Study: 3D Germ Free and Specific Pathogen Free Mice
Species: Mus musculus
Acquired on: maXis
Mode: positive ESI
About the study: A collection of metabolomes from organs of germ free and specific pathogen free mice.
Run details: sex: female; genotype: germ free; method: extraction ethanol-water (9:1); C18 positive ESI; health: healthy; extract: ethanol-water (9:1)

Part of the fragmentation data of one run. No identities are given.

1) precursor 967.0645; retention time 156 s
225.0517 121
450.0473 70
523.0911 70
550.5295 152
558.4730 168
617.8528 72
630.7665 133
654.9275 96
700.9808 121
720.9895 105
732.0485 86
741.7183 100
787.8522 86
796.9114 152
809.7120 133
811.7780 100
813.8522 77
822.8141 84
826.8104 82
866.6679 142
880.0207 105
921.9987 999
922.1317 189
922.1940 93
922.3531 86
923.0240 147
924.0119 75
944.9519 82

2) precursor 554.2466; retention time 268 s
53.0263 113
107.8521 115
127.0838 136
129.0544 132
129.1041 127
141.0619 136
148.0037 255
161.1438 121
171.1145 138
240.0889 102
278.1279 155
291.0987 165
315.3591 105
337.2529 119
349.0655 123
377.1128 136
422.1259 125
491.2079 115
495.1103 115
500.2191 180
502.2545 186
518.2292 130
520.3575 121
534.9463 167
536.2326 464
550.6365 111
551.6271 123
554.2447 999

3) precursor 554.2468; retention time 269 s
96.0940 72
99.8678 67
103.0553 79
132.0822 76
156.0794 76
159.1114 67
224.1162 72
235.2074 74
240.1259 75
250.1848 77
253.0991 81
253.2281 71
290.2989 96
309.1978 75
325.1523 67
334.1862 85
356.0752 89
472.2977 72
480.2816 84
482.7375 71
484.2498 82
518.2378 128
536.2372 119
537.2362 136
537.3306 74
538.8569 80
551.6166 91
554.2449 999

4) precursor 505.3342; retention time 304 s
109.0279 151
149.0601 115
171.0340 102
171.1328 104
196.0710 102
197.1051 117
209.0323 119
212.0435 102
224.9622 136
247.0943 84
285.1200 128
294.8791 125
295.1386 104
312.9774 112
323.0625 154
334.8552 117
338.8758 95
339.2220 99
368.9736 93
375.2161 108
386.9857 91
395.0714 134
405.1509 134
448.2695 110
457.0494 145
464.9795 123
492.3322 97
505.3356 999

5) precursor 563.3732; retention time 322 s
129.1019 175
136.0989 103
167.0180 86
175.1399 147
204.1496 89
245.0706 109
249.1422 93
264.0557 81
267.2632 123
280.2173 91
294.8246 98
309.9360 102
343.1414 96
352.2000 98
364.2959 88
365.1083 110
371.0692 82
401.1558 105
412.9587 91
436.8493 86
439.8959 82
467.0138 81
468.1099 81
469.9611 88
474.7523 95
481.2540 117
528.0451 98
563.3764 999

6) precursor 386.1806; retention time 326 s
82.0460 56
106.0349 76
136.9513 54
147.1163 67
149.0067 56
151.1448 65
153.0374 51
165.0994 56
173.0942 71
177.1264 60
178.1571 72
195.1620 72
199.0916 70
215.1143 73
217.1582 127
218.1591 57
230.1077 71
230.1770 71
231.0253 51
233.1893 999
234.1953 141
234.2330 57
237.1168 61
266.2470 55
270.3039 52
296.9823 54
326.1354 55
331.2241 69

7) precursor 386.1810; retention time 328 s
61.0812 26
79.0542 26
83.9274 21
94.0728 32
100.9893 24
131.0064 27
131.0926 31
133.0985 29
135.1196 24
136.1290 26
161.1052 33
175.0373 22
177.9660 23
187.0611 25
187.1139 22
197.0465 20
205.9856 22
209.1134 30
217.1578 153
218.1655 26
219.9989 21
233.1912 999
234.1936 188
235.1987 47
300.0905 23
304.9308 27
325.3366 22

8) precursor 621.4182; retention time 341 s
101.9825 138
118.0946 110
157.0195 115
171.1509 112
221.0113 110
223.1649 81
225.1381 93
242.0426 104
249.8673 93
257.0415 79
257.0702 102
262.2175 95
264.9930 108
295.1931 93
333.1730 79
351.9535 97
357.6599 131
359.0150 87
393.0193 140
413.7747 125
422.9841 115
443.1452 97
463.1851 102
574.9690 97
616.7709 89
619.6161 89
619.8950 100
621.4201 999

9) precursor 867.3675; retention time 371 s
115.9614 43
198.0746 48
227.1949 45
228.9932 69
279.1500 51
314.2235 46
338.0164 52
339.2601 50
357.0812 55
393.3110 50
407.6996 49
437.1914 149
449.7816 43
452.8306 49
453.1660 999
453.9523 70
454.0920 42
454.1679 393
455.1642 158
456.1710 46
457.0026 61
498.1316 49
525.2847 45
544.8631 49
609.1673 43
637.0023 50
776.0067 53
804.9730 47

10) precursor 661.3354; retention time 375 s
135.0810 667
135.1035 222
136.0828 148
161.0909 167
173.1020 135
174.0971 162
176.0671 137
191.1039 145
207.0941 170
209.1168 999
210.1250 206
220.9405 228
275.1954 132
277.0815 156
279.0306 132
310.2685 140
325.1848 195
437.1897 856
438.1964 192
439.1937 156
493.2596 209
495.2699 211
495.4557 176
505.2346 165
518.9578 156
599.0443 151
605.2285 137
620.0488 151

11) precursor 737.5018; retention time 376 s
117.0945 75
218.1189 93
233.1728 100
260.1102 71
263.1099 83
284.8817 70
297.8014 76
318.3137 65
318.8885 67
325.1811 92
335.0553 64
335.2300 63
349.2811 96
413.2696 65
433.2419 79
437.1958 114
440.9553 65
498.3624 71
559.0745 71
569.0738 71
586.3454 85
601.8790 80
648.0322 64
670.0773 100
698.2204 70
714.0460 65
733.4152 67
737.4990 999

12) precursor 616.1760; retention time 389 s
139.1210 26
282.9255 28
293.1440 26
295.2442 31
313.2692 28
314.2163 31
330.9705 27
337.1036 68
337.2842 28
338.1053 36
358.1562 32
370.7281 32
375.0464 32
399.8346 27
467.0905 27
473.1936 40
543.1376 55
544.1578 31
555.1675 43
556.1664 26
557.1605 352
557.5851 28
558.1661 151
558.2518 26
559.1693 49
598.4016 28
614.1808 102
616.1741 999

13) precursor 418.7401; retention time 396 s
98.0643 424
104.1101 407
140.0697 587
145.0873 424
184.0736 441
185.0763 430
185.9589 430
233.1632 354
236.9912 320
240.1068 360
250.2540 320
252.1317 465
276.9788 337
279.6983 349
280.1493 999
288.7633 337
289.1523 412
296.0579 418
311.1513 395
319.1903 552
321.1893 354
331.1805 343
335.1558 517
335.1915 587
337.2061 697
367.1885 651
367.2230 412
416.3305 453

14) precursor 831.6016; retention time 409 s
52.9236 126
99.0872 109
104.1069 492
117.0925 241
173.1175 107
175.1322 315
184.0739 111
195.0037 134
207.0483 122
209.0726 163
278.0750 113
282.9424 144
291.2108 134
329.2119 117
407.3145 113
459.2421 334
461.2664 138
478.3321 111
496.3356 173
498.2516 119
510.4791 130
515.7971 113
518.3200 999
518.4189 140
519.3259 373
534.3004 126
535.1351 107
706.3595 132

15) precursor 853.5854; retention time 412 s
71.0979 114
104.1122 283
105.0301 103
117.0922 126
118.0988 137
233.1752 131
249.9678 161
261.0181 116
345.1952 107
350.0243 111
459.2473 227
496.3318 171
518.0519 105
518.3183 287
519.3177 472
525.2755 139
525.3073 118
570.2644 141
690.1179 114
757.4134 126
763.2949 107
807.9976 384
808.0609 114
810.2660 126
831.0337 161
847.8047 116
850.6340 120
853.5837 999

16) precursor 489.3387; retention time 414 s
78.0552 100
111.0127 111
149.0115 118
154.8847 100
210.9449 143
216.9753 120
222.8414 100
239.0459 109
240.0858 125
242.9929 145
249.1137 139
282.7919 136
365.1346 104
366.1533 100
371.1646 152
371.1915 148
383.1565 129
399.3102 111
401.1648 161
404.9667 123
419.1728 227
421.4850 120
426.1256 150
427.1891 120
431.2043 132
437.1794 127
485.1338 125
489.3370 999

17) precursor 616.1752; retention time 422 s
90.1029 124
91.0621 122
119.0925 174
134.0266 172
203.1311 126
224.8787 122
236.8626 136
261.1467 119
288.9390 131
305.1772 124
317.1797 119
319.2215 524
321.2397 122
335.2517 119
339.2967 134
346.0749 150
371.1512 145
377.2017 126
482.1262 138
501.0996 134
536.2897 122
544.1626 129
555.9202 122
557.1586 270
558.1553 129
598.1733 119
614.1700 134
616.1763 999

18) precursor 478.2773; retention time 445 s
83.0881 46
98.9845 50
105.9039 55
109.1075 63
124.0854 56
150.0446 54
155.0116 47
166.0943 56
173.0154 63
179.1740 45
198.1446 70
228.9751 46
243.1355 44
253.8960 65
265.2682 56
267.2668 55
270.7745 65
283.2601 50
310.3098 166
341.3040 999
342.3046 55
364.2046 52
365.1726 48
401.2510 61
422.2213 69
436.0392 56
475.2805 48
478.2785 260

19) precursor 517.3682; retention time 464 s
82.0657 99
83.0881 75
87.0480 91
143.0157 156
167.1438 81
181.0929 117
184.0744 99
187.1073 88
193.1234 102
209.1157 79
247.1661 78
273.0724 76
274.8392 110
277.0351 78
288.9086 112
313.1990 96
340.9868 102
343.1339 83
348.9208 78
378.1907 84
391.1340 76
413.1403 79
413.1968 76
431.1385 78
434.2107 104
469.3060 78
481.2755 84
517.3719 999

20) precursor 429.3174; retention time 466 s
103.0472 44
105.0689 52
116.9825 43
120.9917 57
137.0955 43
149.1353 42
160.0933 41
182.1295 56
184.0959 50
185.0195 53
187.1182 42
191.0653 60
192.9687 49
222.1090 41
258.2540 48
307.2957 52
311.2937 54
317.2010 57
321.2178 55
325.3336 73
327.0708 50
327.1160 52
329.0892 60
331.1696 55
333.2747 42
371.1730 71
373.2126 42
429.3170 999

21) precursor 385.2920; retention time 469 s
95.0912 34
105.0689 36
117.0729 32
121.1076 26
123.1153 33
129.0500 35
149.1305 34
154.1089 30
181.1148 27
215.0239 41
217.0106 30
221.1887 40
233.1541 36
287.1982 28
309.1245 33
313.1463 26
313.3363 27
324.3237 233
325.3288 42
326.2108 26
327.2240 26
340.1578 30
343.1303 27
345.7607 46
361.0666 28
366.7814 27
372.8211 40
385.2928 999

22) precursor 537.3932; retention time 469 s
104.1127 75
105.0648 98
143.0093 93
164.9282 88
179.0762 76
190.9088 72
215.8554 75
218.9894 80
242.1169 90
244.0105 73
261.1468 83
279.0438 75
293.1306 80
293.2497 107
299.1546 91
341.3174 94
343.2187 91
343.3218 75
359.3726 119
365.0284 122
402.0600 142
414.1147 114
445.2696 76
474.2845 91
534.3123 81
535.3096 80
535.4002 76
537.3929 999

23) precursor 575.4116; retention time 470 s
116.0706 106
158.9585 68
161.0556 82
164.9282 84
182.1109 115
184.0727 143
200.1644 77
212.0407 70
213.2117 89
239.1259 87
246.9926 97
251.0251 70
301.1383 80
321.2407 124
327.0478 113
343.1892 94
357.1001 118
357.1828 134
372.9132 82
376.2450 70
393.3427 113
425.0023 82
444.7664 113
466.3222 94
509.2986 85
513.2720 73
573.2831 68
575.4144 999

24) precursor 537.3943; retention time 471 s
104.1118 144
105.1239 78
109.1047 132
148.9800 123
174.1364 110
184.0752 301
185.0763 87
194.1302 89
195.0037 107
217.1511 105
225.1710 96
226.9673 98
227.1320 89
242.2809 80
257.0447 102
263.2164 82
293.2054 82
301.1451 102
358.9356 100
359.9494 100
371.1558 105
402.2991 84
422.2854 93
432.4107 100
449.1706 93
535.2316 80
535.4018 102
537.3938 999

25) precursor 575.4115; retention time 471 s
95.0854 127
104.1114 108
137.1304 99
144.1264 106
155.0629 136
163.1105 149
164.9308 129
186.1216 129
222.8830 108
238.8708 99
248.0764 102
249.1295 138
255.9337 106
277.1476 154
287.9398 122
295.1625 118
297.2453 212
319.1797 138
323.1768 111
333.1804 120
385.1344 115
396.1705 115
447.2347 118
508.1373 108
560.9373 131
573.3459 142
573.3817 118
575.4091 999

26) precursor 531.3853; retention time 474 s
104.0587 132
119.9575 107
143.0149 126
161.0228 111
167.1181 103
173.0756 109
184.0743 122
198.9737 105
207.0969 119
217.1921 132
220.1321 103
223.0908 105
233.1723 103
263.2002 128
275.0796 109
289.1655 132
298.1617 130
316.1045 117
329.2191 107
343.3107 111
347.1297 119
365.1896 109
385.1812 115
456.0470 120
493.3163 103
527.4192 109
529.3165 111
531.3845 999

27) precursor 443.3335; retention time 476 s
95.0931 65
105.0751 52
119.0839 47
123.1176 62
139.0787 62
147.1152 74
149.1427 57
158.0976 46
175.0321 53
181.1250 65
214.7762 47
226.1415 60
227.1441 57
237.1168 68
273.1743 54
281.2431 96
282.8924 46
291.9916 68
301.1349 64
313.2062 57
322.3056 58
333.1588 53
365.3552 51
373.2358 67
385.1969 75
393.2127 53
441.3062 54
443.3331 999

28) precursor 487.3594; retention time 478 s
80.9513 146
107.0650 166
116.9267 106
123.1242 175
126.9898 118
132.1005 94
135.0319 178
161.1313 94
168.9529 120
184.0771 137
194.9787 122
203.1114 122
273.2434 110
291.2279 122
292.1785 159
345.2361 115
354.2286 118
355.1495 110
368.1990 96
369.2473 146
375.2163 108
381.0609 101
427.2346 118
470.0860 161
470.5128 101
472.3169 103
485.3049 101
487.3599 999

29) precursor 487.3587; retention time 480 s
82.9451 91
135.1220 98
147.0381 98
165.1683 91
195.0759 77
197.0828 83
201.0542 102
264.8929 87
265.1259 110
277.2205 135
282.2708 104
312.1762 106
317.1658 85
330.3419 139
337.2349 114
343.1303 96
349.7160 106
363.2115 98
367.1940 100
368.1952 106
370.2004 71
403.2207 85
415.3494 91
431.3904 135
452.1711 120
471.3539 85
481.3455 79
487.3583 999

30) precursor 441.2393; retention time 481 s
48.9284 442
98.8592 620
98.9898 568
121.0638 442
127.0132 683
155.0084 641
162.1244 452
165.0814 452
183.0414 526
185.0600 725
189.1604 547
191.1834 515
198.0774 736
201.0540 473
209.0064 515
226.0876 526
226.1444 673
288.2433 694
309.2747 463
313.2764 999
337.1981 925
339.2563 579
359.8889 652
361.3044 673
381.2003 515
384.0193 473
436.5125 473
439.3120 515

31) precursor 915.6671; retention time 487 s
164.9308 58
180.8896 50
211.0807 57
244.0571 55
254.8250 68
300.8623 53
359.1390 51
377.2597 115
401.2074 54
401.2688 119
401.3158 76
401.3627 62
402.2767 69
435.1971 52
441.8867 63
460.6987 51
464.7310 52
535.0568 83
536.3221 64
537.0359 53
537.3931 999
537.4764 67
538.3981 424
539.3934 54
540.3069 51
722.4688 82
744.3843 58
911.5896 65

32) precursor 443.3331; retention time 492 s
82.9469 71
131.0835 77
135.1181 104
145.1041 66
164.0665 65
164.9436 74
165.0533 59
176.1093 66
189.0047 80
193.0626 81
240.1968 59
243.0891 62
259.0085 69
263.0906 82
264.2300 71
265.0611 78
294.1559 74
297.0233 81
300.2696 77
317.2082 69
326.1928 60
339.2112 88
353.1555 58
371.2452 77
400.2365 87
439.9916 54
441.2852 129
443.3343 999

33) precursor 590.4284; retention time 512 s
87.0462 442
108.0835 492
108.0979 457
115.0769 713
117.0966 364
137.1072 828
152.0259 485
166.1380 450
175.1341 835
200.0380 535
222.8831 457
231.0555 400
259.0342 371
270.0261 371
271.1935 400
308.2794 385
309.3204 421
310.2370 450
347.2409 385
353.2650 442
353.3088 378
379.2122 378
407.2986 371
415.3819 371
457.2068 414
473.0472 385
557.3135 450
590.4366 999

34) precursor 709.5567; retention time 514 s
103.1381 60
146.9754 58
179.0736 66
183.8345 66
223.1057 74
247.2381 57
283.8025 69
321.2108 64
332.2883 60
343.1975 88
349.2049 76
349.2664 64
351.2568 155
352.9800 67
353.2191 60
353.2656 999
353.3112 93
354.2675 320
358.0399 72
361.2102 85
365.2754 61
377.3120 84
379.2251 58
379.2815 992
380.2821 200
381.2898 67
404.2353 61
415.2684 61

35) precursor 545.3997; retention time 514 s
89.0701 78
105.0730 68
109.0652 59
109.1026 73
115.1281 76
119.8835 78
140.0674 130
145.0706 68
157.0819 69
180.9940 59
191.0846 74
234.1143 63
254.1496 87
259.0214 80
263.1713 64
288.2435 72
299.1512 64
323.1697 61
349.2775 72
352.2260 72
357.2918 68
360.2588 70
373.1974 78
374.3273 64
434.2232 87
523.8736 69
542.7958 69
545.4015 999

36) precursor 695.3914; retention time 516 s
140.0673 72
191.1010 55
239.0889 64
272.0779 93
323.1410 80
324.1745 74
334.1825 76
337.2274 77
363.2947 65
365.1118 71
366.1267 64
384.2103 68
388.2850 64
390.9767 64
395.1661 59
413.2655 63
415.2034 78
429.2747 78
452.3020 71
453.1648 68
467.8171 56
493.3604 87
506.2837 57
548.2742 74
638.4732 61
680.0141 78
692.3864 57
695.3864 999

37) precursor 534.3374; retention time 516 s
117.0105 83
119.8922 78
140.0697 110
143.0170 248
161.0253 79
167.0539 72
222.1072 129
240.1536 106
250.1093 75
278.1744 76
282.2765 65
312.3236 67
327.3174 98
329.2133 79
335.2195 68
359.1728 114
366.1518 79
369.2943 144
405.3309 68
407.2381 95
413.2655 69
422.2143 174
423.2153 105
445.3365 72
479.2846 76
480.2729 75
494.1643 86
534.3386 999

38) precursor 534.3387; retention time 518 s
80.9513 64
89.0090 73
105.0363 58
115.0193 61
135.0803 79
143.0159 59
185.0438 53
191.9180 64
219.1748 111
222.1091 90
231.1037 55
237.1656 69
270.3102 59
282.2874 66
288.0847 55
298.3471 53
304.1918 66
328.2603 57
329.2118 57
341.3723 68
348.1897 73
422.2153 206
423.2224 62
424.2241 100
435.1057 59
479.2749 84
531.4991 56
534.3383 999

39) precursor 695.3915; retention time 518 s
131.0539 47
165.0967 76
184.0730 48
196.8735 49
265.2196 62
303.2184 46
311.2926 43
325.2053 43
337.2107 44
338.2048 57
343.2259 48
359.2595 42
363.2909 61
388.2811 43
391.3188 56
403.2884 46
411.2151 48
438.3210 49
504.2283 50
506.3866 49
508.3030 46
537.3905 53
563.3456 53
657.6519 66
660.4484 45
693.3693 97
693.4252 47
695.3898 999

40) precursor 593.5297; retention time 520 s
100.0605 120
111.1138 113
113.0763 120
115.0896 122
118.0773 120
129.0725 135
130.8309 120
136.0431 111
137.1328 128
153.1897 143
175.1485 126
189.1631 116
190.9993 120
236.0526 118
237.1166 130
245.2231 327
263.2281 111
293.2134 133
294.0909 135
331.3032 176
335.1971 116
341.2536 184
343.2184 128
423.3602 133
515.3846 113
575.5195 306
576.5284 225
593.5301 999

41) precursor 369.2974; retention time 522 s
94.1187 82
100.9694 71
121.1164 123
145.0634 97
146.0948 80
151.1498 74
169.0640 88
172.1095 94
173.1306 70
183.1936 111
184.1257 82
190.1625 79
198.2539 71
205.1677 92
216.1331 79
223.0968 97
242.8631 100
249.9964 79
252.0719 95
260.1488 79
266.1206 95
268.2619 118
312.2852 76
324.3245 517
325.3296 74
328.1634 79
343.7531 80
369.2984 999

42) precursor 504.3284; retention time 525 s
120.0947 116
121.0278 122
147.0862 111
151.0753 122
161.0732 127
164.9384 146
167.0641 135
176.9967 111
179.0693 142
181.1250 240
197.0817 208
199.0971 162
205.1106 131
208.1342 118
219.1064 131
221.0959 140
225.0666 129
236.1241 212
243.8925 138
253.1436 166
276.1183 186
321.0967 205
333.1767 118
392.2053 245
404.4869 114
496.6066 146
502.3401 142
504.3272 999

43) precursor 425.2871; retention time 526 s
95.0873 76
102.0569 97
121.1011 86
127.0660 165
135.0158 74
135.0828 101
135.1174 84
149.1354 99
154.0631 69
155.0708 74
159.1143 76
183.1748 95
237.0281 59
247.0569 66
247.2507 81
261.2208 58
270.9579 74
272.0782 101
275.2086 61
291.2686 61
301.1522 63
301.9600 104
311.1446 67
324.3243 67
327.0839 58
365.3933 88
423.2706 175
425.2871 999

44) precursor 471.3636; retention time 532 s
83.0501 85
85.1024 79
145.0655 107
164.1072 87
168.0007 67
188.1338 105
195.1008 74
212.9447 100
216.1241 110
227.2039 97
239.0828 94
251.0469 102
267.1168 84
315.1368 77
341.3025 95
351.1895 85
351.2789 72
363.1091 74
363.1595 85
368.1378 70
371.1532 84
387.2163 99
396.2139 90
427.2713 85
468.4235 72
469.3299 67
469.3462 105
471.3667 999

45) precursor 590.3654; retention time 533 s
99.0470 56
123.1153 51
141.9557 58
148.1174 63
189.1358 52
193.1206 60
195.0965 53
216.1397 56
232.1292 59
234.1451 54
244.1383 68
246.1171 56
262.1454 169
280.1529 266
281.1263 51
283.1162 57
308.1815 50
320.3847 57
346.7815 55
358.2042 76
416.2065 78
418.2181 131
470.3214 63
476.2360 70
530.3466 219
531.3527 104
588.3575 161
590.3635 999

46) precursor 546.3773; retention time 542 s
87.0480 97
141.0029 113
152.0406 91
177.1158 99
179.0629 93
183.1236 99
189.1277 142
197.0744 99
219.1418 102
225.0715 145
225.1245 97
235.1344 116
242.2809 169
257.2711 101
287.1578 91
294.1696 133
322.1294 182
322.1664 105
378.2298 110
395.3164 97
399.2350 94
432.2469 91
434.2553 277
437.2297 125
489.3194 133
502.2887 113
544.4504 93
546.3745 999

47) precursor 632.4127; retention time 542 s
108.0938 82
114.0663 77
146.9802 81
157.1193 71
200.0914 70
211.0692 77
251.0878 116
254.0926 76
280.1640 81
295.1909 81
301.2078 174
313.2068 158
314.2113 92
319.9509 79
331.2280 143
348.1466 117
460.2679 135
461.2740 116
463.2289 101
517.2880 86
520.2810 153
572.3964 240
572.4719 76
576.3741 110
616.2087 81
629.4090 126
630.4129 120
632.4127 999

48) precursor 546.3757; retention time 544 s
128.0695 141
159.0737 128
176.0696 130
179.0703 141
198.2201 128
207.0596 211
210.0826 141
211.2020 130
219.0622 128
234.1598 143
235.1464 179
239.0735 155
247.1348 146
257.2614 168
265.0624 150
265.1322 164
276.1628 251
356.1389 141
414.4867 164
416.2544 155
434.2471 412
487.3474 148
488.3484 150
499.3390 159
543.3153 137
544.3221 188
544.3633 152
546.3751 999

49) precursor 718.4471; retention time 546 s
104.1073 111
114.0683 144
177.0681 115
184.0768 188
288.1522 121
329.3308 107
335.1588 113
356.6756 109
377.2171 115
377.3000 113
378.9487 109
386.3601 154
439.1121 109
450.3804 111
472.3381 123
476.3428 154
513.2852 115
546.3084 148
549.2567 115
588.4024 111
598.3998 109
654.4593 113
656.4186 138
658.4276 318
659.4234 184
715.2293 152
716.4225 129
718.4484 999

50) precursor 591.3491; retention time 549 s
74.0511 139
99.0609 154
107.0827 170
115.0782 143
138.0514 125
143.0996 154
151.0739 137
153.0914 143
190.1350 139
213.0985 127
235.1319 270
236.1333 214
251.1699 129
253.0764 193
255.1393 127
264.1299 135
281.1347 399
297.2597 131
330.2189 129
350.1595 181
363.2579 162
375.2469 147
419.2059 147
531.3229 253
577.5321 168
588.3230 266
589.3199 135
591.3494 999

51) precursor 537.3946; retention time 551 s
134.0450 91
175.0240 102
195.1300 104
207.1569 102
209.1127 100
221.1531 93
225.0814 102
239.0889 100
254.0956 90
257.2518 97
258.1932 91
264.1205 97
265.2552 99
267.2760 99
267.9329 100
274.2858 122
281.1162 118
301.1692 102
344.2172 117
359.2820 93
402.3029 124
405.2388 102
423.2095 93
491.3665 93
499.2546 100
534.2017 100
535.2668 178
537.3935 999
